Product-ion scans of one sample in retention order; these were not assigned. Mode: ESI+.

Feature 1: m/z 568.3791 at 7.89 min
**>20%** 566.6219,568.3849
**5-20%** 133.0948,135.0798,162.0952,184.0717,228.8392,243.2292,281.3057,315.2323,373.2205,445.8056,503.3102,565.6372
**<5%** 103.0732,104.0711,175.0925,205.1336,258.9752,282.2792,286.2073,301.2623,385.0871,391.2332,409.2765,411.9493,431.2630,442.3122,487.0155,526.4229,565.3873,565.5251

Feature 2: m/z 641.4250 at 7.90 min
**>20%** 641.4294
**5-20%** 89.0585,127.1455,131.1070,172.1743,186.1950,189.1107,191.1254,207.1562,217.1801,265.2091,277.1620,313.3147,323.7361,367.2287,375.2613,382.2688,427.2862,451.3553,473.8074,502.9851,508.3045,509.3495,544.3744,556.7512,638.9490,639.6133
**<5%** 133.0826,263.1721,435.8104,510.7248,560.4326,638.6448

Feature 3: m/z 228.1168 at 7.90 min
**>20%** 80.9481,83.1019,101.9802,200.9649

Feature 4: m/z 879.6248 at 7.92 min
**>20%** 879.6348
**5-20%** 415.7682
**<5%** 185.1843,229.2095,265.1390,285.0035,317.0299,386.7345,397.1938,411.7419,458.7457,486.3251,608.0686,651.4100,669.7857,694.8914,711.9664,719.7373,730.1022,742.3825,750.4060,771.8988,778.3218,799.7757,821.3039,829.1550,837.9985,840.3116,850.5485,854.0529,861.6228,875.7006,876.6582,876.7061,877.5871,878.0740

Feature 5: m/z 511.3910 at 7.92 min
**>20%** 261.2192,319.2600
**5-20%** 127.1441,133.0845,154.0455,163.1079,172.9398,177.1232,197.2295,204.9253,213.9588,214.2206,215.2056,215.9607,229.1250,233.2214,243.0947,251.1555,253.1624,262.2285,273.2404,281.2912,312.7666,320.2664,338.9349,378.3153,379.2792,401.2592,411.1904,416.2554,447.3744,448.2499,473.0666,473.2242,495.3528,509.3498

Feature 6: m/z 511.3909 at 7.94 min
**>20%** 261.2177,319.2598
**5-20%** 87.0823,89.0550,91.0518,115.0721,117.0889,127.1469,135.0812,147.0911,163.1125,175.1361,176.9303,193.1202,201.1646,205.1588,229.2176,250.1804,251.1677,262.2086,303.2810,309.2003,376.2567,427.3081,458.2957,475.2761,509.3498,509.3894,511.3931
**<5%** 244.8110,275.1443,389.3355,432.5039,473.3239,509.2498,509.8352

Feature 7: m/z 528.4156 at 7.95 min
**>20%** 101.0566,135.0737,219.1665,239.7910,251.1721,259.2038,261.2167,262.2226,291.0707,319.2667,321.2724,339.1939,433.2656,491.2880,502.8521,503.2434,511.3504,511.4111,512.3961,525.3400,525.4602,525.8625,526.3181,528.4180
**5-20%** 207.1524,513.3736

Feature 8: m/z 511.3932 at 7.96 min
**>20%** 107.0423,127.1436,140.0640,149.0939,161.1177,173.0947,194.9432,206.1321,227.1190,228.1684,239.9079,261.2144,261.2473,262.2256,284.9733,319.2592,391.8748,469.0321,509.8583
**5-20%** 163.1219,193.1151,212.1394,221.1852,229.2125,309.2043,316.0774,343.2108,350.1321,358.7548,365.8756,453.2691,457.8705,481.6749,483.1737,487.3589,509.3726

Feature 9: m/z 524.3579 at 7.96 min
**>20%** 101.0595,133.0948,228.1674,313.1455,442.3318,522.5917,524.3577
**5-20%** 103.0732,117.0876,135.1026,159.1022,183.2104,230.2194,237.1044,273.2396,358.2529,390.0451,392.9375,442.7226,447.3595,481.3630,481.4071,482.3648,483.6978,485.2576,493.2959,497.3330,507.4003,508.4330

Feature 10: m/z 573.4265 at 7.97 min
**>20%** 573.4334
**5-20%** 103.0726,115.0708,133.0823,147.0985,184.1072,191.1234,205.1431,229.0014,241.9678,254.0553,287.0799,300.9609,321.2402,343.2234,351.3203,389.3161,408.8460,467.3507,526.6866,548.9957
**<5%** 89.0664,307.2130,315.9967,337.1934,450.7215,517.3102

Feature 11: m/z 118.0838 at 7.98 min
**>20%** 118.0848
**5-20%** 101.0548

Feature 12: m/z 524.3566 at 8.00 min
**>20%** 522.5928,524.3585
**5-20%** 83.0820,89.0542,103.0775,117.0891,121.1047,157.1192,161.1107,205.1406,218.8649,226.0947,227.2014,263.1863,268.2607,277.1515,286.2115,347.1967,353.1122,359.1926,407.2851,441.2368,446.2618,466.3350,478.0004,507.4018,507.4346
**<5%** 261.2100

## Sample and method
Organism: Homo sapiens
Acquired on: maXis
Preparation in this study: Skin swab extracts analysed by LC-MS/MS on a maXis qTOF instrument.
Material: skin swab extract
Dataset: skin swabs
